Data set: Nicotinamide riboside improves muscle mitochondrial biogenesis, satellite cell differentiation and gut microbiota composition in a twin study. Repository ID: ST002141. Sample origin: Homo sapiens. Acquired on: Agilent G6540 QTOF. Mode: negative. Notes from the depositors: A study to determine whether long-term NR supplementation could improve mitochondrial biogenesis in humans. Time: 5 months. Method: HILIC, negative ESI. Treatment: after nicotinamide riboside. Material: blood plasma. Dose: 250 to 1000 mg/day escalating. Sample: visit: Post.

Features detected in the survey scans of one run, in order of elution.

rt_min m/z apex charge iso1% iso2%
3.00 612.996 8.7e2 - - -
3.01 389.000 1.1e3 - - -
3.01 681.000 1.1e3 - - -
3.01 490.997 1.0e3 - - -
3.01 436.993 1.0e3 - - -
3.01 659.005 1.0e3 - - -
3.01 478.997 9.7e2 - - -
3.01 629.008 9.7e2 - - -
3.01 669.004 8.9e2 - - -
3.01 416.995 8.3e2 - - -
3.02 356.997 1.2e3 - - -
3.02 452.997 8.3e2 - - -
3.03 472.998 1.1e3 - - -
3.03 608.997 9.0e2 - - -
3.03 664.999 8.6e2 - - -
3.04 484.999 1.1e3 - - -
3.04 538.999 8.3e2 - - -
3.04 685.001 8.1e2 - - -
3.05 564.996 1.1e3 - - -
3.05 341.000 1.1e3 - - -
3.05 556.993 9.9e2 - - -
3.05 386.992 9.7e2 - - -
3.05 336.994 9.2e2 - - -
3.05 290.990 8.7e2 - - -
3.05 586.996 8.5e2 - - -
3.05 463.000 8.4e2 - - -
3.06 569.002 1.0e3 - - -
3.06 426.990 1.0e3 - - -
3.06 516.997 9.3e2 - - -
3.06 616.999 9.3e2 - - -
3.06 845.003 8.6e2 - - -
3.07 294.988 1.2e3 - - -
3.07 580.997 1.0e3 - - -
3.07 458.993 9.4e2 - - -
3.07 508.991 9.2e2 - - -
3.07 259.000 9.0e2 - - -
3.07 719.005 8.7e2 - - -
3.07 531.003 8.1e2 - - -
3.07 602.993 8.0e2 - - -
3.08 324.994 1.2e3 - - -
3.08 465.002 1.0e3 - - -
3.08 412.997 1.0e3 - - -
3.08 504.997 9.5e2 - - -
3.08 584.999 9.4e2 - - -
3.08 414.996 9.2e2 - - -
3.08 306.996 9.1e2 - - -
3.08 474.998 9.0e2 - - -
3.08 240.992 9.0e2 - - -
3.08 640.997 8.4e2 - - -
3.08 421.000 8.3e2 - - -
3.09 478.996 1.2e3 - - -
3.09 368.991 1.1e3 - - -
3.09 422.997 9.7e2 - - -
3.09 562.993 8.8e2 - - -
3.09 442.996 8.3e2 - - -
3.10 406.993 1.1e3 - - -
3.10 392.989 1.1e3 - - -
3.10 598.995 9.9e2 - - -
3.10 388.993 9.5e2 - - -
3.10 787.006 8.8e2 - - -
3.11 318.985 1.2e3 - - -
3.11 500.998 1.2e3 - - -
3.11 468.998 9.0e2 - - -
3.11 576.995 8.4e2 - - -
3.11 542.998 8.3e2 - - -
3.12 619.001 1.0e3 - - -
3.12 440.992 1.0e3 - - -
3.12 322.995 9.9e2 - - -
3.13 378.996 8.2e2 - - -
3.15 332.995 8.5e2 - - -
3.16 196.947 1.3e3 - - -
3.17 466.806 1.1e3 - - -
3.18 718.690 1.2e3 - - -
3.18 1222.459 1.2e3 - - -
3.18 1306.419 8.9e2 1 51 56
3.19 1052.536 1.2e3 1 87 107
3.19 1136.500 1.0e3 1 56 -
3.19 1304.419 8.0e2 1 62 -
3.20 1390.382 9.5e2 - - -
3.20 1224.452 8.5e2 - - -
3.21 298.881 1.1e3 - - -
3.22 382.843 1.1e3 - - -
3.26 68.996 1.3e3 - - -
3.26 416.997 1.0e3 - - -
3.26 408.994 9.0e2 - - -
3.26 326.991 8.8e2 - - -
3.27 444.996 1.0e3 - - -
3.27 474.990 8.8e2 - - -
3.27 490.996 8.8e2 - - -
3.27 336.990 8.8e2 - - -
3.27 415.001 8.6e2 - - -
3.27 462.989 8.2e2 - - -
3.28 1008.077 1.1e3 - - -
3.28 1000.088 1.1e3 - - -
3.28 489.001 9.1e2 - - -
3.36 632.421 8.9e2 - - -
3.37 588.999 1.0e3 - - -
3.37 466.990 9.1e2 - - -
3.37 426.992 8.9e2 - - -
3.37 184.832 8.6e2 - - -
3.37 389.000 8.6e2 - - -
3.37 162.839 8.3e2 - - -
3.38 556.492 1.2e3 2 75 -
3.38 537.001 1.1e3 - - -
3.38 713.001 9.8e2 - - -
3.38 446.997 9.7e2 - - -
3.38 706.355 9.7e2 - - -
3.38 370.997 9.2e2 - - -
3.38 312.991 8.8e2 - - -
3.38 704.357 8.8e2 - - -
3.38 228.992 8.8e2 - - -
3.38 468.998 8.6e2 - - -
3.38 304.994 8.5e2 - - -
3.38 1000.082 8.4e2 - - -
3.38 1008.067 8.1e2 - - -
3.38 707.004 8.1e2 - - -
3.39 476.994 1.2e3 - - -
3.39 418.994 1.2e3 - - -
3.39 523.002 1.2e3 - - -
3.39 558.996 1.1e3 - - -
3.39 554.495 1.1e3 - - -
3.39 584.998 1.1e3 - - -
3.39 713.000 1.1e3 - - -
3.39 398.998 1.1e3 - - -
3.39 318.988 1.1e3 - - -
3.39 342.989 1.1e3 - - -
3.39 572.996 1.0e3 - - -
3.39 480.995 1.0e3 - - -
3.39 463.002 9.9e2 - - -
3.39 458.997 9.7e2 - - -
3.39 747.002 9.7e2 - - -
3.39 553.000 9.6e2 - - -
3.39 543.001 9.6e2 - - -
3.39 330.991 9.4e2 - - -
3.39 658.999 9.3e2 - - -
3.39 516.995 9.2e2 - - -
3.39 745.005 9.1e2 - - -
3.39 480.562 8.9e2 - - -
3.39 256.767 8.5e2 - - -
3.39 781.004 8.5e2 - - -
3.39 666.995 8.4e2 - - -
3.39 761.003 8.3e2 - - -
3.39 286.992 8.2e2 - - -
3.40 452.993 1.3e3 - - -
3.40 505.002 1.3e3 - - -
3.40 430.998 1.2e3 - - -
3.40 438.996 1.2e3 - - -
3.40 366.998 1.1e3 - - -
3.40 649.002 1.1e3 - - -
3.40 498.999 1.1e3 - - -
3.40 324.992 1.1e3 - - -
3.40 697.000 1.1e3 - - -
3.40 604.996 1.0e3 - - -
3.40 500.995 1.0e3 - - -
3.40 622.998 1.0e3 - - -
3.40 595.002 1.0e3 1 46 -
3.40 404.996 1.0e3 - - -
3.40 414.991 9.8e2 - - -
3.40 586.997 9.7e2 - - -
3.40 524.992 9.6e2 - - -
3.40 737.006 9.6e2 - - -
3.40 733.005 9.1e2 - - -
3.40 320.994 8.8e2 - - -
3.40 714.997 8.8e2 - - -
3.40 660.999 8.7e2 - - -
3.40 593.003 8.7e2 - - -
3.40 675.001 8.6e2 - - -
3.40 362.994 8.6e2 - - -
3.40 628.996 8.6e2 - - -
3.41 302.991 1.2e3 - - -
3.41 575.001 1.2e3 - - -
3.41 544.999 1.2e3 - - -
3.41 531.001 1.1e3 - - -
3.41 360.994 1.1e3 - - -
3.41 468.991 1.1e3 - - -
3.41 683.004 1.1e3 - - -
3.41 578.999 1.1e3 - - -
3.41 422.997 1.0e3 - - -
3.41 364.994 1.0e3 - - -
3.41 381.002 1.0e3 - - -
3.41 534.998 9.9e2 - - -
3.41 384.998 9.9e2 - - -
3.41 296.998 9.6e2 - - -
3.41 402.996 9.5e2 - - -
3.41 668.996 9.4e2 - - -
3.41 506.998 9.4e2 - - -
3.41 610.999 9.1e2 - - -
3.41 569.000 9.0e2 - - -
3.41 484.556 8.9e2 - - -
3.41 630.424 8.9e2 - - -
3.41 773.003 8.7e2 - - -
3.41 873.004 8.5e2 - - -
3.41 799.005 8.5e2 - - -
3.41 777.013 8.5e2 - - -
3.41 749.001 8.5e2 - - -
3.41 701.006 8.4e2 - - -
3.41 731.002 8.3e2 - - -
3.42 504.997 1.2e3 - - -
3.42 551.002 1.2e3 - - -
3.42 384.992 1.2e3 - - -
3.42 280.984 1.2e3 - - -
3.42 627.002 1.1e3 - - -
3.42 436.993 1.1e3 - - -
3.42 511.000 1.0e3 - - -
3.42 488.993 1.0e3 - - -
3.42 388.996 1.0e3 - - -
3.42 262.995 1.0e3 - - -
3.42 643.001 9.9e2 - - -
3.42 576.994 9.7e2 - - -
3.42 637.002 9.6e2 - - -
3.42 684.998 9.6e2 - - -
3.42 663.000 9.4e2 - - -
3.42 727.001 9.2e2 - - -
3.42 787.001 9.2e2 - - -
3.42 615.006 8.9e2 - - -
3.42 260.761 8.8e2 - - -
3.42 680.996 8.5e2 - - -
3.42 831.004 8.4e2 - - -
3.42 751.006 8.1e2 - - -
3.43 655.001 1.2e3 - - -
3.43 336.993 1.2e3 - - -
3.43 614.997 1.2e3 - - -
3.43 460.998 1.2e3 - - -
3.43 620.993 1.1e3 - - -
3.43 416.997 1.1e3 - - -
3.43 352.993 1.1e3 - - -
3.43 515.002 1.0e3 - - -
3.43 478.995 1.0e3 - - -
3.43 482.995 1.0e3 - - -
3.43 492.998 1.0e3 - - -
3.43 656.998 9.9e2 - - -
3.43 570.993 9.5e2 - - -
3.43 290.986 8.9e2 - - -
3.43 292.988 8.7e2 - - -
3.43 809.006 8.6e2 - - -
3.43 725.005 8.5e2 - - -
3.43 700.994 8.4e2 - - -
3.43 791.008 8.1e2 - - -
3.44 396.996 1.3e3 - - -
3.44 344.984 1.2e3 - - -
3.44 630.999 1.2e3 - - -
3.44 694.999 1.1e3 - - -
3.44 306.998 1.1e3 - - -
3.44 456.995 1.1e3 - - -
3.44 406.994 1.1e3 - - -
3.44 444.990 1.1e3 - - -
3.44 651.001 1.0e3 - - -
3.44 671.000 1.0e3 - - -
3.44 284.995 9.8e2 - - -
3.44 274.991 9.6e2 - - -
3.44 266.990 9.4e2 - - -
3.44 553.007 8.9e2 - - -
3.44 254.988 8.9e2 - - -
3.44 496.994 8.9e2 - - -
3.44 738.995 8.7e2 - - -
3.44 859.000 8.2e2 - - -
3.45 334.993 1.2e3 - - -
3.45 354.990 1.2e3 - - -
3.45 513.002 1.2e3 - - -
3.45 352.987 1.2e3 - - -
3.45 322.994 1.1e3 - - -
3.45 747.008 1.1e3 - - -
3.45 566.999 1.1e3 - - -
3.45 378.999 1.0e3 - - -
3.45 559.001 1.0e3 - - -
3.45 590.995 1.0e3 - - -
3.45 372.994 9.7e2 - - -
3.45 619.002 9.4e2 - - -
3.45 645.000 9.4e2 - - -
3.45 661.007 9.3e2 - - -
3.45 817.013 9.3e2 - - -
3.45 633.000 9.1e2 - - -
3.45 466.992 8.9e2 - - -
3.45 735.004 8.8e2 - - -
3.45 558.488 8.6e2 - - -
3.45 871.007 8.0e2 - - -
3.46 396.992 1.3e3 - - -
3.46 532.997 1.2e3 - - -
3.46 647.000 1.2e3 - - -
3.46 678.995 1.1e3 - - -
3.46 380.997 1.1e3 - - -
3.46 607.005 1.1e3 - - -
3.46 587.001 1.0e3 - - -
3.46 506.993 1.0e3 - - -
3.46 486.996 9.8e2 - - -
3.46 665.000 9.6e2 - - -
3.46 677.001 9.6e2 - - -
3.46 789.002 9.2e2 - - -
3.46 474.993 9.1e2 - - -
3.46 609.001 9.1e2 - - -
3.46 402.992 8.8e2 - - -
3.47 252.992 1.1e3 - - -
3.47 338.993 1.1e3 - - -
3.47 508.995 1.1e3 - - -
3.47 687.001 1.0e3 - - -
3.47 577.000 9.7e2 - - -
3.47 250.993 9.6e2 - - -
3.47 406.630 9.3e2 - - -
3.47 603.002 9.2e2 - - -
3.47 704.995 9.0e2 - - -
3.47 711.001 8.7e2 - - -
3.48 547.001 1.1e3 - - -
3.48 563.000 1.1e3 - - -
3.48 518.994 1.0e3 - - -
3.48 555.002 9.8e2 - - -
3.48 462.996 9.4e2 - - -
3.48 813.005 8.4e2 - - -
3.49 484.996 1.2e3 - - -
3.49 304.990 1.0e3 - - -
3.49 288.994 9.9e2 - - -
3.49 370.995 9.8e2 - - -
3.49 461.006 8.7e2 - - -
3.49 360.999 8.6e2 - - -
3.49 699.000 8.3e2 - - -
3.49 238.996 8.2e2 - - -
3.49 412.992 8.1e2 - - -
3.50 428.994 1.1e3 - - -
3.50 464.999 1.1e3 - - -
3.50 424.992 1.0e3 - - -
3.50 673.000 9.5e2 - - -
3.50 841.005 8.3e2 - - -
3.50 286.995 8.2e2 - - -
3.51 420.995 1.2e3 - - -
3.51 597.001 1.0e3 - - -
3.51 388.991 9.4e2 - - -
3.51 690.997 8.6e2 - - -
3.51 821.007 8.5e2 - - -
3.52 280.989 1.2e3 - - -
3.52 384.995 1.1e3 - - -
3.52 669.002 1.0e3 - - -
3.53 765.007 8.3e2 - - -
3.54 454.997 1.1e3 - - -
3.54 556.998 1.1e3 - - -
3.54 580.997 9.5e2 - - -
3.54 530.995 8.4e2 - - -
3.55 466.997 1.2e3 - - -
3.55 458.991 1.1e3 - - -
3.55 512.997 9.4e2 - - -
3.55 634.998 8.8e2 - - -
3.55 542.997 8.8e2 - - -
3.55 524.997 8.5e2 - - -
3.55 763.000 8.2e2 - - -
3.56 652.997 1.1e3 - - -
3.56 390.994 1.1e3 - - -
3.56 342.990 1.0e3 - - -
3.56 426.989 9.4e2 - - -
3.56 640.998 9.0e2 - - -
3.56 801.006 8.5e2 - - -
3.56 320.994 8.4e2 - - -
3.57 124.991 1.2e3 - - -
3.57 302.990 1.1e3 - - -
3.57 599.000 1.0e3 - - -
3.57 729.008 9.1e2 - - -
3.57 446.996 8.6e2 - - -
3.57 889.004 8.4e2 - - -
3.57 338.994 8.3e2 - - -
3.57 474.993 8.1e2 - - -
3.58 574.998 1.1e3 - - -
3.58 811.006 9.6e2 - - -
3.58 546.999 9.4e2 - - -
3.58 653.007 9.1e2 - - -
3.58 520.999 8.7e2 - - -
3.58 558.994 8.7e2 - - -
3.59 561.000 1.2e3 - - -
3.59 494.992 1.0e3 - - -
3.59 550.994 9.5e2 - - -
3.59 716.999 9.4e2 - - -
3.60 394.994 1.2e3 - - -
3.60 344.990 9.6e2 - - -
3.60 495.001 9.4e2 - - -
3.60 607.000 9.2e2 - - -
3.60 475.000 9.1e2 - - -
3.60 562.994 8.7e2 - - -
3.61 162.982 1.3e3 - - -
3.61 458.995 1.2e3 - - -
3.61 444.991 1.1e3 - - -
3.61 448.996 1.1e3 - - -
3.61 340.999 1.1e3 - - -
3.61 346.995 1.1e3 - - -
3.61 500.998 1.1e3 - - -
3.61 509.001 9.3e2 - - -
3.61 187.039 8.4e2 - - -
3.61 819.002 8.2e2 - - -
3.62 538.996 1.1e3 - - -
3.62 428.995 9.7e2 - - -
3.62 612.991 9.1e2 - - -
3.62 559.002 8.6e2 - - -
3.62 608.990 8.5e2 - - -
3.62 272.998 8.4e2 - - -
3.63 518.996 1.1e3 - - -
3.63 372.998 1.0e3 - - -
3.63 406.992 1.0e3 - - -
3.63 434.999 9.4e2 - - -
3.63 348.995 9.2e2 - - -
3.63 743.007 8.3e2 - - -
3.64 540.995 1.3e3 - - -
3.64 318.990 1.1e3 - - -
3.64 420.998 1.0e3 - - -
3.64 823.013 8.9e2 - - -
3.64 741.005 8.4e2 - - -
